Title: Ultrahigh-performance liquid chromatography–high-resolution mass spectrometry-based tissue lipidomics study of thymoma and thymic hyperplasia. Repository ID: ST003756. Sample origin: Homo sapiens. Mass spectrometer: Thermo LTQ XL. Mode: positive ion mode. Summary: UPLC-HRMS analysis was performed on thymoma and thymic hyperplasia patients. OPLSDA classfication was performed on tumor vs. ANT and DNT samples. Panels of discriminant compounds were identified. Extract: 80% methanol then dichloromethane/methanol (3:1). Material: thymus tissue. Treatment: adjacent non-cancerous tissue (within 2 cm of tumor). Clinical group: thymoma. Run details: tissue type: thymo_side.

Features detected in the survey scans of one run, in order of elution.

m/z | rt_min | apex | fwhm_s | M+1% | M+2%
283.839 | 17.14 | 3.9e3 | 14 | - | -
357.319 | 17.14 | 3.9e3 | 13 | - | -
384.394 | 17.14 | 3.8e3 | 12 | - | -
384.324 | 17.16 | 1.2e4 | 30 | - | -
958.858 | 17.16 | 6.1e3 | 6 | - | -
265.144 | 17.16 | 5.1e3 | 11 | - | -
916.831 | 17.17 | 2.7e4 | 10 | - | -
876.773 | 17.17 | 2.6e4 | 4 | - | -
903.789 | 17.17 | 1.0e4 | 4 | - | -
764.573 | 17.17 | 7.2e3 | 24 | - | -
152.070 | 17.17 | 5.9e3 | 19 | - | -
900.779 | 17.17 | 5.6e3 | 8 | - | -
158.081 | 17.17 | 5.3e3 | 21 | - | -
645.427 | 17.17 | 5.2e3 | 18 | - | -
875.767 | 17.17 | 4.4e3 | 7 | - | -
1073.886 | 17.17 | 4.4e3 | 6 | 100 | -
829.727 | 17.17 | 4.2e3 | 14 | - | -
384.399 | 17.17 | 4.0e3 | 17 | - | -
951.819 | 17.17 | 3.9e3 | 7 | - | -
838.786 | 17.19 | 4.8e4 | 11 | 47 | 19
919.850 | 17.19 | 1.1e4 | 19 | - | -
200.012 | 17.19 | 5.4e3 | 7 | - | -
895.773 | 17.19 | 4.2e3 | 8 | - | -
870.762 | 17.19 | 4.0e3 | 8 | - | -
720.553 | 17.20 | 4.1e3 | 11 | - | -
256.176 | 17.20 | 3.7e3 | 34 | - | -
450.318 | 17.20 | 3.7e3 | 18 | - | -
834.790 | 17.22 | 4.8e3 | 17 | - | -
877.852 | 17.23 | 5.4e3 | 8 | - | -
385.361 | 17.25 | 7.5e3 | 23 | - | -
158.964 | 17.25 | 4.2e3 | 8 | - | -
194.060 | 17.25 | 3.6e3 | 35 | - | -
339.337 | 17.27 | 4.9e3 | 20 | - | -
951.777 | 17.28 | 7.4e3 | 13 | 66 | -
103.429 | 17.30 | 2.1e4 | 8 | - | -
198.152 | 17.30 | 1.5e4 | 5 | - | -
103.653 | 17.30 | 7.3e3 | 4 | - | -
904.886 | 17.30 | 6.0e3 | 8 | - | -
103.541 | 17.30 | 5.3e3 | 14 | - | -
117.102 | 17.30 | 5.0e3 | 21 | - | -
301.126 | 17.30 | 4.4e3 | 33 | - | -
618.415 | 17.30 | 4.1e3 | 13 | - | -
284.331 | 17.30 | 3.4e3 | 37 | - | -
315.521 | 17.30 | 3.1e3 | 5 | - | -
909.787 | 17.31 | 4.3e4 | 9 | 50 | 17
958.879 | 17.31 | 2.6e4 | 12 | 73 | -
935.802 | 17.31 | 1.0e4 | 10 | 71 | -
904.873 | 17.31 | 9.3e3 | 8 | 73 | 105
860.809 | 17.31 | 4.5e3 | 19 | - | -
675.674 | 17.31 | 3.3e3 | 10 | - | -
241.570 | 17.31 | 3.3e3 | 13 | - | -
125.071 | 17.31 | 3.3e3 | 11 | - | -
925.760 | 17.33 | 2.0e4 | 12 | 64 | 28
900.748 | 17.33 | 6.9e3 | 8 | - | -
429.457 | 17.33 | 6.5e3 | 13 | - | -
876.771 | 17.33 | 5.3e3 | 7 | - | -
180.081 | 17.33 | 4.2e3 | 9 | - | -
312.363 | 17.33 | 4.0e3 | 11 | - | -
1075.899 | 17.33 | 3.8e3 | 6 | - | -
312.017 | 17.33 | 3.4e3 | 16 | - | -
853.805 | 17.35 | 4.1e4 | 10 | 22 | -
883.772 | 17.35 | 2.0e4 | 11 | 76 | 24
908.853 | 17.35 | 1.2e4 | 8 | - | -
144.102 | 17.35 | 4.9e3 | 12 | - | -
123.091 | 17.35 | 4.4e3 | 43 | - | -
630.418 | 17.35 | 3.3e3 | 7 | - | -
966.275 | 17.36 | 5.3e3 | 8 | - | -
368.426 | 17.36 | 3.9e3 | 11 | - | -
384.300 | 17.36 | 3.2e3 | 8 | - | -
902.794 | 17.39 | 5.7e3 | 8 | - | -
174.113 | 17.39 | 3.5e3 | 7 | - | -
429.396 | 17.41 | 1.3e4 | 12 | - | -
892.832 | 17.44 | 2.1e4 | 13 | 57 | -
866.816 | 17.44 | 1.4e4 | 14 | 50 | 31
384.317 | 17.44 | 7.7e3 | 14 | - | -
384.306 | 17.44 | 3.7e3 | 19 | - | -
835.759 | 17.44 | 3.7e3 | 7 | - | -
198.146 | 17.46 | 1.3e4 | 12 | - | -
429.419 | 17.46 | 1.0e4 | 12 | - | -
836.804 | 17.46 | 4.7e3 | 15 | 82 | -
966.261 | 17.46 | 4.7e3 | 10 | - | -
384.336 | 17.47 | 3.2e4 | 15 | - | -
406.338 | 17.47 | 3.3e3 | 14 | - | -
121.129 | 17.47 | 3.2e3 | 8 | - | -
392.293 | 17.47 | 3.1e3 | 8 | - | -
200.015 | 17.49 | 8.7e3 | 12 | - | -
618.403 | 17.49 | 4.4e3 | 4 | - | -
384.289 | 17.52 | 3.5e3 | 10 | - | -
133.105 | 17.54 | 5.3e3 | 10 | - | -
197.128 | 17.54 | 3.3e3 | 36 | - | -
204.123 | 17.56 | 3.5e3 | 18 | - | -
938.819 | 17.56 | 3.2e3 | 8 | - | -
429.373 | 17.57 | 8.4e3 | 17 | 44 | -
918.862 | 17.57 | 4.4e3 | 5 | - | -
862.822 | 17.57 | 3.3e3 | 18 | - | -
809.742 | 17.57 | 3.2e3 | 24 | - | -
318.943 | 17.57 | 3.2e3 | 12 | - | -
907.851 | 17.59 | 4.6e4 | 8 | 23 | -
384.363 | 17.59 | 1.7e4 | 3 | - | -
118.122 | 17.59 | 3.9e3 | 17 | - | -
